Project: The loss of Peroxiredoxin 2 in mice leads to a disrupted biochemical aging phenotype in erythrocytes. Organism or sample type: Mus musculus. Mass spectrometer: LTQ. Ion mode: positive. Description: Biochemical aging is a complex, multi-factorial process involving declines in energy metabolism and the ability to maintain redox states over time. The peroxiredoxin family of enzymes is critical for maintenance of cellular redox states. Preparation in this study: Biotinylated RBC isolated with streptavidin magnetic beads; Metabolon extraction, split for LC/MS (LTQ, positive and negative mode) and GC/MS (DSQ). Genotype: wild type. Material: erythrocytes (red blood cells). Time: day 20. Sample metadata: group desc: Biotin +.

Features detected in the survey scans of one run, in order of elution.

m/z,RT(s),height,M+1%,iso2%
337.3,278,7.7e4,-,-
313.2,278,6.0e4,-,-
270.2,278,4.1e4,-,-
323.4,278,2.8e4,-,-
606.1,278,2.7e4,-,-
398.2,278,2.6e4,-,-
399.2,278,2.3e4,-,-
607.0,278,2.2e4,-,-
322.3,278,2.0e4,-,-
360.2,278,1.5e4,-,-
416.2,278,1.4e4,-,-
425.1,278,1.3e4,-,-
344.2,278,1.3e4,-,-
725.6,278,1.2e4,43,-
329.4,278,4.9e4,-,-
618.2,278,3.7e4,-,-
617.2,278,3.3e4,-,-
267.2,278,2.7e4,-,-
133.1,278,2.7e4,-,-
643.3,278,1.7e4,60,-
374.1,278,1.2e4,-,-
386.3,278,1.0e4,-,-
480.0,278,1.0e4,-,-
613.3,278,9.9e3,-,-
261.2,278,3.3e4,-,-
409.1,278,2.9e4,-,-
246.1,278,2.5e4,-,-
367.3,278,1.2e4,-,-
628.0,279,2.9e4,-,-
629.3,279,2.2e4,64,-
352.2,279,1.7e4,-,-
805.4,279,1.5e4,-,-
624.9,279,1.4e4,-,-
684.2,279,1.1e4,-,-
608.1,279,1.1e4,-,-
639.0,279,4.4e4,-,-
626.0,279,1.4e4,-,-
650.1,280,2.7e4,63,-
524.5,280,2.6e4,-,-
453.2,280,1.7e4,-,-
637.1,280,2.4e4,-,-
632.1,280,1.2e4,-,-
534.4,280,1.7e4,-,-
656.9,280,1.4e4,67,-
644.0,280,1.3e4,-,-
804.9,280,1.3e4,-,-
378.3,280,1.1e4,-,-
245.1,281,6.5e4,-,-
241.1,281,4.1e4,-,-
661.2,281,2.9e4,29,-
282.1,281,2.7e4,-,-
672.3,281,1.6e4,-,-
533.4,281,1.6e4,-,-
663.3,281,1.4e4,-,-
537.9,281,1.1e4,-,-
673.2,281,2.8e4,63,14
542.1,281,2.2e4,56,-
339.2,281,2.0e4,-,-
541.3,281,2.0e4,-,-
667.8,281,1.7e4,-,-
439.1,281,1.4e4,-,-
318.2,281,1.3e4,-,-
532.7,281,1.3e4,-,-
679.0,281,1.2e4,-,-
535.4,281,1.0e4,-,-
423.4,281,9.9e3,-,-
551.0,282,3.8e4,37,17
683.0,282,3.4e4,46,-
317.2,282,2.2e4,-,-
406.6,282,1.3e4,-,-
320.2,282,1.2e4,-,-
411.7,282,7.6e4,30,10
558.9,282,5.6e4,-,-
560.0,282,5.4e4,27,-
810.5,282,5.4e4,-,-
695.3,282,3.5e4,-,-
694.0,282,3.0e4,-,-
550.2,282,2.5e4,-,-
555.8,282,2.0e4,-,-
404.2,282,1.5e4,-,-
554.4,282,1.5e4,-,-
689.9,282,1.2e4,-,-
553.4,282,1.2e4,-,-
476.5,282,1.1e4,-,-
528.3,282,1.1e4,-,-
568.7,283,6.2e4,-,-
567.8,283,6.1e4,-,-
826.6,283,4.5e4,38,-
409.3,283,3.4e4,-,-
705.0,283,3.2e4,-,-
242.1,283,3.0e4,-,-
696.4,283,2.8e4,-,-
433.3,283,2.3e4,-,-
562.3,283,1.8e4,49,-
222.2,283,1.8e4,-,-
347.3,283,1.5e4,-,-
310.2,283,1.5e4,-,-
435.6,283,1.5e4,-,-
342.5,283,1.4e4,-,-
824.3,283,1.4e4,-,-
